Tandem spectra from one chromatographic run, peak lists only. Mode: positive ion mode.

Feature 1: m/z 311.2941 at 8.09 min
88.075; 13%
103.059; 10%
109.099; 22%
113.058; 13%
179.146; 9%
182.095; 10%
196.825; 7%
228.090; 7%
270.282; 17%
293.226; 15%
309.132; 9%
311.296; 100%

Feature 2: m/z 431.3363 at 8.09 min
98.982; 7%
119.072; 8%
120.080; 22%
139.069; 6%
141.154; 8%
148.928; 13%
149.057; 7%
153.001; 6%
166.085; 29%
167.074; 6%
171.021; 11%
179.003; 7%
193.157; 6%
194.993; 5%
268.266; 6%
283.255; 8%
311.293; 100%
312.296; 50%
351.187; 7%
368.346; 6%
393.292; 6%
395.224; 8%
428.331; 5%
429.319; 15%
429.371; 5%

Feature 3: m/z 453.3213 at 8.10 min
90.042; 7%
98.984; 11%
121.104; 6%
145.070; 5%
162.145; 9%
174.943; 8%
200.014; 5%
270.297; 5%
275.270; 4%
283.167; 6%
301.176; 6%
313.261; 4%
326.018; 4%
393.205; 4%
451.080; 7%
451.207; 15%
451.532; 9%
453.321; 100%

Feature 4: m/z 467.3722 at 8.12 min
97.099; 9%
168.042; 6%
184.888; 6%
239.151; 9%
313.821; 5%
379.297; 6%
451.337; 6%
464.522; 8%
465.314; 8%
467.371; 100%

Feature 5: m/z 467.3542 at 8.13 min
100.990; 69%
101.061; 97%
161.103; 58%
256.210; 50%
284.019; 67%
364.894; 72%
411.358; 69%
432.363; 58%
450.223; 44%
461.798; 50%
464.140; 86%
464.380; 100%

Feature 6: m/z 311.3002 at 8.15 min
81.075; 41%
83.082; 25%
95.086; 31%
97.098; 22%
166.173; 42%
188.074; 37%
237.112; 23%
271.198; 23%
291.153; 38%
293.350; 31%
309.165; 32%
309.317; 100%

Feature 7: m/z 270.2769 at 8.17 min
83.083; 7%
97.099; 4%
98.103; 4%
201.133; 3%
210.189; 3%
233.168; 3%
242.256; 3%
252.267; 3%
253.272; 3%
270.279; 100%

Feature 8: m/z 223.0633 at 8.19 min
95.088; 40%
137.962; 27%
155.976; 22%
156.980; 27%
159.884; 31%
165.966; 35%
175.975; 23%
177.949; 24%
182.965; 29%
191.998; 23%
200.118; 21%
200.970; 85%
207.033; 50%
209.008; 35%
210.010; 28%
223.066; 100%

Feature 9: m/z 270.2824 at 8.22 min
83.088; 11%
85.102; 5%
99.115; 6%
109.065; 5%
135.081; 6%
209.115; 3%
215.154; 3%
230.145; 4%
252.269; 6%
270.279; 100%

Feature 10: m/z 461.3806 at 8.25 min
97.027; 8%
98.982; 6%
119.086; 5%
124.088; 8%
131.033; 9%
151.070; 5%
165.087; 10%
225.044; 8%
251.092; 5%
258.128; 9%
275.195; 5%
281.050; 6%
286.007; 6%
290.253; 6%
311.297; 100%
312.310; 10%
351.188; 6%
372.203; 12%
385.812; 6%
416.983; 5%
459.307; 11%

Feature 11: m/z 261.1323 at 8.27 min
146.060; 6%
158.123; 11%
162.065; 8%
175.061; 20%
188.071; 18%
189.073; 5%
213.882; 7%
261.131; 100%

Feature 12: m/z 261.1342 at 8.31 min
118.065; 7%
147.069; 6%
162.101; 6%
175.064; 20%
188.074; 15%
189.074; 13%
255.845; 6%
261.132; 100%

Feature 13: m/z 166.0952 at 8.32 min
124.087; 64%
125.069; 6%
125.088; 6%
136.098; 5%
166.097; 100%

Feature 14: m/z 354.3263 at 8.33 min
79.023; 6%
96.016; 8%
104.061; 6%
113.079; 4%
113.130; 6%
128.110; 7%
147.080; 8%
148.080; 5%
163.067; 5%
177.106; 7%
221.161; 5%
249.258; 4%
261.218; 5%
266.884; 6%
267.165; 5%
292.065; 4%
296.279; 4%
303.275; 7%
308.905; 4%
312.323; 5%
313.290; 19%
314.290; 20%
324.152; 6%
331.304; 100%
332.312; 4%
332.334; 5%
349.312; 12%
352.357; 11%

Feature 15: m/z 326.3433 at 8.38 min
88.075; 8%
100.087; 10%
126.097; 6%
128.105; 11%
133.088; 7%
157.102; 7%
244.083; 10%
248.246; 7%
249.261; 7%
282.278; 5%
284.180; 6%
284.293; 6%
326.344; 100%

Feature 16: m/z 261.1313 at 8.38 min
147.069; 14%
175.061; 100%
242.864; 14%
261.133; 64%

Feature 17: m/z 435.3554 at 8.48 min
80.973; 4%
85.099; 6%
98.983; 100%
119.084; 6%
164.986; 4%
181.071; 5%
191.070; 4%
196.981; 8%
231.980; 3%
254.942; 4%
267.171; 12%
295.114; 6%
317.143; 8%
362.011; 4%
371.181; 6%
391.410; 4%
405.377; 5%
433.300; 17%

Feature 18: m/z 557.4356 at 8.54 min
86.059; 2%
87.043; 2%
101.070; 2%
115.107; 2%
117.092; 4%
118.093; 2%
123.087; 2%
124.085; 4%
137.013; 2%
168.124; 2%
175.135; 4%
177.113; 2%
190.141; 2%
219.120; 2%
227.196; 2%
257.205; 2%
264.206; 2%
284.295; 2%
291.224; 2%
321.282; 3%
373.047; 2%
515.314; 1%
536.526; 2%
554.314; 2%
554.430; 3%
554.506; 4%
555.422; 5%
557.437; 100%

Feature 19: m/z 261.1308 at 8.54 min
150.068; 12%
152.104; 18%
175.061; 27%
176.070; 11%
181.074; 10%
188.078; 16%
261.130; 100%

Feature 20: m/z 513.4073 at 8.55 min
87.048; 7%
101.100; 6%
108.087; 5%
115.074; 5%
117.090; 22%
133.086; 7%
175.133; 18%
177.111; 5%
193.038; 5%
196.144; 5%
233.172; 22%
235.163; 5%
245.223; 9%
256.156; 6%
256.256; 15%
367.455; 5%
368.274; 8%
425.311; 8%
447.354; 6%
472.323; 5%
491.210; 5%
495.844; 6%
510.579; 6%
511.091; 6%
511.361; 30%
511.401; 5%
511.906; 6%
513.411; 100%

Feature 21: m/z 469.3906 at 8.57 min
147.050; 5%
171.018; 5%
201.203; 6%
242.287; 5%
250.253; 5%
270.234; 5%
271.250; 5%
303.814; 6%
367.700; 5%
403.785; 6%
411.308; 5%
420.770; 5%
421.749; 7%
466.536; 79%
467.111; 5%
467.275; 12%
467.365; 5%
467.460; 8%
467.538; 45%
467.830; 7%
469.389; 100%

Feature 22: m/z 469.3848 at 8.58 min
85.102; 4%
95.089; 2%
98.981; 3%
99.115; 2%
137.014; 3%
142.078; 3%
204.031; 2%
211.042; 3%
226.209; 4%
240.143; 3%
250.176; 3%
250.263; 6%
251.261; 2%
268.263; 2%
270.248; 2%
309.202; 3%
323.091; 3%
349.251; 4%
423.329; 2%
450.426; 4%
466.421; 2%
466.538; 42%
467.182; 3%
467.321; 7%
467.490; 4%
467.540; 27%
467.817; 2%
469.389; 100%

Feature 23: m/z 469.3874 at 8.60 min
89.056; 4%
98.984; 6%
106.090; 3%
123.116; 3%
165.066; 2%
187.079; 5%
203.041; 3%
237.129; 2%
242.284; 3%
250.255; 9%
252.255; 3%
268.267; 3%
270.202; 5%
270.243; 18%
299.280; 3%
313.277; 3%
380.756; 4%
384.198; 2%
409.175; 3%
425.329; 4%
433.369; 2%
450.431; 3%
466.473; 4%
466.534; 50%
467.339; 3%
467.422; 3%
467.536; 21%
469.386; 100%

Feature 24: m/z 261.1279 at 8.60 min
87.045; 9%
147.059; 5%
149.076; 7%
175.065; 50%
177.079; 5%
220.074; 11%
259.281; 7%
261.129; 100%

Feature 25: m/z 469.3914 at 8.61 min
156.150; 7%
163.148; 11%
190.896; 5%
202.141; 6%
227.200; 7%
236.060; 6%
251.254; 5%
270.244; 20%
271.030; 7%
284.809; 7%
293.185; 5%
298.272; 7%
300.829; 4%
328.210; 7%
334.848; 7%
407.257; 4%
407.344; 8%
432.422; 6%
450.437; 11%
465.498; 6%
465.966; 5%
466.534; 100%
467.228; 6%
467.313; 6%
467.341; 4%
467.535; 67%
467.818; 6%
469.392; 98%

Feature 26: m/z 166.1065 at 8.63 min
84.041; 14%
87.035; 5%
123.093; 6%
124.086; 100%
124.112; 7%
125.083; 11%
148.088; 11%
149.073; 6%
150.061; 8%

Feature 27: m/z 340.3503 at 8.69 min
79.055; 14%
83.086; 14%
88.074; 34%
95.088; 11%
97.062; 11%
109.097; 15%
132.101; 16%
135.118; 15%
139.109; 12%
153.045; 17%
163.146; 13%
167.143; 12%
182.009; 23%
219.211; 12%
226.219; 16%
254.278; 11%
284.300; 15%
285.248; 12%
295.057; 9%
298.295; 10%
310.082; 11%
322.312; 18%
338.339; 100%

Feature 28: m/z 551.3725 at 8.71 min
81.071; 5%
109.063; 5%
117.089; 15%
143.103; 6%
148.046; 5%
157.101; 8%
227.238; 5%
240.883; 5%
269.263; 6%
273.186; 7%
281.298; 7%
298.318; 5%
299.314; 5%
305.047; 6%
308.947; 5%
310.325; 6%
339.327; 7%
386.917; 5%
448.315; 6%
479.836; 7%
520.005; 4%
531.524; 5%
532.426; 6%
533.465; 6%
548.517; 5%
549.314; 12%
549.553; 5%
551.371; 100%

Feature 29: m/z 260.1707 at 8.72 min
146.059; 19%
174.975; 15%
175.064; 100%
188.078; 12%
191.098; 18%
201.114; 24%
243.840; 12%
255.951; 24%
258.151; 12%

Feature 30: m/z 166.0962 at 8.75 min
83.059; 6%
107.061; 3%
124.086; 44%
125.072; 10%
148.075; 5%
151.018; 6%
166.098; 100%

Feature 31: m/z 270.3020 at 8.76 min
140.075; 79%
147.093; 55%
171.030; 70%
172.175; 88%
200.897; 49%
205.152; 100%
209.191; 55%
209.232; 70%
214.094; 64%
251.205; 88%

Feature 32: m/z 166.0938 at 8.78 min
110.095; 4%
120.079; 6%
124.044; 5%
124.087; 88%
125.084; 5%
126.874; 4%
148.087; 10%
166.097; 100%

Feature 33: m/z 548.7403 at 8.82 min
108.091; 23%
115.075; 10%
117.090; 100%
137.111; 14%
157.127; 9%
159.124; 9%
174.810; 15%
175.132; 76%
176.133; 10%
204.150; 13%
233.173; 29%
235.115; 9%
280.264; 9%
282.284; 17%
291.208; 12%
309.225; 10%
349.258; 11%
368.809; 9%
406.753; 11%
461.778; 10%
494.010; 12%
506.283; 10%
527.531; 13%
533.315; 10%
545.373; 16%
545.541; 9%
545.898; 11%
546.373; 15%

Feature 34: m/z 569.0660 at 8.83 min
87.047; 34%
117.058; 32%
117.089; 91%
146.103; 26%
152.008; 29%
185.137; 30%
186.127; 78%
200.121; 57%
237.109; 29%
239.949; 41%
271.149; 31%
282.279; 67%
283.283; 47%
295.280; 32%
297.289; 29%
298.256; 56%
305.879; 34%
310.309; 100%
311.313; 46%
312.331; 31%
329.323; 37%
394.442; 32%
438.285; 46%
496.349; 35%
553.436; 34%
566.574; 72%
566.860; 29%
567.304; 29%

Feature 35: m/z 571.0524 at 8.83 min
81.033; 10%
91.078; 9%
98.055; 10%
117.091; 19%
162.125; 9%
175.110; 9%
175.134; 19%
210.986; 8%
215.174; 12%
234.147; 7%
234.932; 9%
259.787; 8%
265.253; 11%
266.279; 8%
282.275; 8%
300.267; 9%
310.312; 14%
381.256; 8%
389.233; 8%
505.167; 8%
521.397; 8%
525.872; 8%
533.401; 8%
568.506; 14%
568.570; 42%
571.051; 100%

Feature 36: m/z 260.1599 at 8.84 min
146.059; 51%
175.064; 100%
176.073; 26%
188.071; 29%
217.076; 13%

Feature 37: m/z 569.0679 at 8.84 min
87.044; 34%
117.091; 48%
121.063; 31%
157.119; 43%
192.146; 37%
205.120; 46%
229.221; 55%
233.175; 35%
260.988; 35%
268.298; 40%
273.188; 65%
298.281; 34%
308.228; 45%
310.313; 100%
331.876; 46%
348.786; 46%
361.221; 38%
438.284; 37%
505.325; 55%
516.344; 55%
547.383; 32%
548.544; 34%
550.563; 49%
553.936; 51%
565.245; 32%
565.550; 69%
567.180; 38%
567.554; 86%

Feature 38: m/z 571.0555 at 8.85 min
117.091; 23%
135.104; 13%
138.104; 7%
177.124; 9%
186.124; 8%
193.114; 7%
193.170; 7%
201.125; 14%
203.133; 8%
233.177; 7%
254.143; 8%
273.191; 12%
283.281; 6%
284.292; 12%
300.293; 13%
303.207; 6%
311.313; 6%
312.317; 6%
340.023; 7%
446.286; 8%
567.803; 8%
567.916; 8%
568.406; 9%
568.500; 6%
568.569; 20%
569.508; 7%
571.053; 100%

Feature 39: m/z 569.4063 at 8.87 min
90.980; 34%
117.093; 100%
134.109; 29%
157.129; 35%
197.146; 38%
211.049; 33%
215.119; 41%
234.148; 38%
264.181; 36%
278.167; 28%
281.297; 40%
283.280; 40%
300.302; 47%
302.213; 38%
310.311; 54%
311.311; 28%
328.341; 87%
331.225; 46%
371.252; 29%
447.290; 45%
453.331; 36%
555.600; 53%
562.502; 29%
563.373; 31%
565.139; 32%
566.554; 91%
567.552; 75%

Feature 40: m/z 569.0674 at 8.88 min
108.084; 20%
109.100; 23%
135.102; 21%
146.108; 21%
178.174; 23%
186.121; 23%
214.142; 24%
221.123; 20%
233.180; 44%
258.191; 26%
282.281; 80%
283.288; 40%
300.293; 33%
310.318; 36%
313.326; 19%
331.227; 21%
339.293; 20%
435.409; 23%
448.309; 30%
545.361; 19%
552.594; 21%
553.432; 38%
558.357; 26%
562.574; 29%
564.390; 24%
565.570; 35%
566.484; 19%
566.560; 100%

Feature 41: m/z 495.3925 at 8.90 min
98.984; 100%
116.995; 7%
153.003; 5%
188.036; 13%
197.231; 7%
227.239; 7%
267.170; 46%
268.167; 6%
271.320; 4%
283.152; 5%
284.804; 8%
299.810; 6%
325.113; 7%
366.171; 4%
435.368; 36%
436.350; 6%
440.438; 6%
442.430; 9%
447.358; 6%
453.321; 9%
453.352; 11%
457.344; 20%
475.405; 5%
475.439; 5%
480.355; 5%
492.548; 5%
493.212; 5%
493.298; 9%

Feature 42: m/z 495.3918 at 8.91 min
83.089; 5%
87.038; 5%
98.984; 100%
234.190; 5%
242.273; 4%
267.170; 19%
268.174; 5%
283.151; 3%
283.182; 3%
317.324; 4%
435.357; 7%
451.356; 3%
454.293; 5%
458.345; 3%
477.292; 8%
492.537; 4%
493.485; 3%
493.540; 3%
493.574; 4%
493.805; 3%

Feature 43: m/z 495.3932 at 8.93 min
97.064; 3%
98.984; 100%
116.995; 11%
151.147; 4%
267.172; 18%
435.352; 18%
453.327; 3%
454.344; 4%
457.351; 14%
493.546; 4%
493.567; 4%

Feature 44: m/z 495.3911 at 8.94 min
87.045; 6%
98.984; 100%
99.987; 5%
116.995; 11%
119.086; 5%
167.179; 4%
187.037; 4%
208.938; 5%
253.037; 3%
266.186; 4%
267.177; 19%
268.171; 8%
284.815; 3%
285.172; 3%
289.148; 4%
382.153; 3%
411.281; 3%
435.361; 36%
436.366; 10%
453.336; 10%
457.351; 5%
458.349; 6%
463.315; 4%
492.461; 4%
492.552; 5%
493.430; 4%
493.549; 3%

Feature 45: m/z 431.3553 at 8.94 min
98.984; 100%
116.994; 5%
165.088; 3%
167.072; 14%
169.193; 3%
207.101; 7%
431.350; 23%

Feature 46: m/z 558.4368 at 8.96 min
81.030; 8%
93.069; 5%
98.986; 6%
111.122; 5%
124.087; 100%
125.080; 10%
133.088; 10%
137.105; 6%
175.062; 8%
175.134; 10%
177.110; 5%
214.130; 6%
215.150; 10%
259.242; 5%
261.163; 5%
264.179; 6%
269.260; 4%
292.872; 6%
341.032; 4%
374.099; 5%
389.266; 4%
436.361; 5%
447.299; 5%
515.215; 5%
538.333; 6%
555.402; 6%
556.430; 4%
556.549; 6%

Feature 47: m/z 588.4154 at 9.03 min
81.030; 63%
97.081; 43%
171.055; 29%
175.133; 100%
186.127; 58%
244.171; 36%
247.825; 34%
248.166; 47%
248.899; 33%
266.847; 30%
267.171; 31%
272.910; 30%
302.207; 66%
316.173; 36%
321.189; 36%
344.911; 43%
360.244; 32%
363.007; 35%
435.382; 32%
475.191; 36%
487.842; 38%
495.326; 39%
496.336; 34%
531.270; 32%
533.081; 34%
585.481; 39%
586.043; 56%
586.205; 28%

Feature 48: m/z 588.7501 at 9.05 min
81.031; 100%
99.078; 44%
154.106; 34%
157.125; 33%
158.086; 37%
175.142; 46%
186.125; 32%
215.143; 64%
247.843; 56%
248.092; 32%
267.173; 44%
291.213; 59%
310.308; 40%
331.210; 53%
371.244; 57%
387.222; 34%
434.309; 32%
467.814; 37%
504.337; 33%
521.862; 34%
545.379; 61%
558.021; 82%
562.842; 32%
563.375; 46%
575.619; 38%
576.201; 67%
585.182; 33%
587.057; 39%

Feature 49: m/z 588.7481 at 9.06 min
98.988; 37%
117.087; 100%
131.102; 35%
152.089; 56%
157.102; 51%
181.950; 37%
186.112; 31%
215.142; 47%
247.831; 37%
267.173; 73%
273.191; 35%
296.294; 37%
302.153; 45%
305.872; 43%
325.884; 37%
343.293; 34%
439.276; 35%
447.289; 39%
525.345; 41%
533.461; 45%
583.897; 32%
585.422; 40%
585.920; 44%
587.048; 53%
588.746; 43%

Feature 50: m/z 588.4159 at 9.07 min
81.031; 51%
99.080; 32%
117.090; 68%
155.135; 33%
175.134; 42%
185.118; 25%
229.153; 29%
233.173; 37%
244.171; 46%
250.854; 22%
267.177; 100%
273.172; 39%
302.209; 46%
380.908; 29%
396.961; 27%
467.820; 32%
487.323; 23%
563.370; 29%
585.477; 41%
585.586; 39%
586.346; 29%

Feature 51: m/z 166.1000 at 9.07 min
83.058; 4%
84.042; 5%
109.073; 3%
123.093; 2%
124.085; 65%
125.072; 6%
141.871; 3%
159.173; 4%
166.097; 100%

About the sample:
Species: Homo sapiens
Acquired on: maXis
Study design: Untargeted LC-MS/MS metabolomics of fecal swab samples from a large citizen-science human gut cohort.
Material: feces
Extract: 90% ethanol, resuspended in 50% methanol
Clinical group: unhealthy (not otherwise specified)
Data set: AmericanGut3K dataset
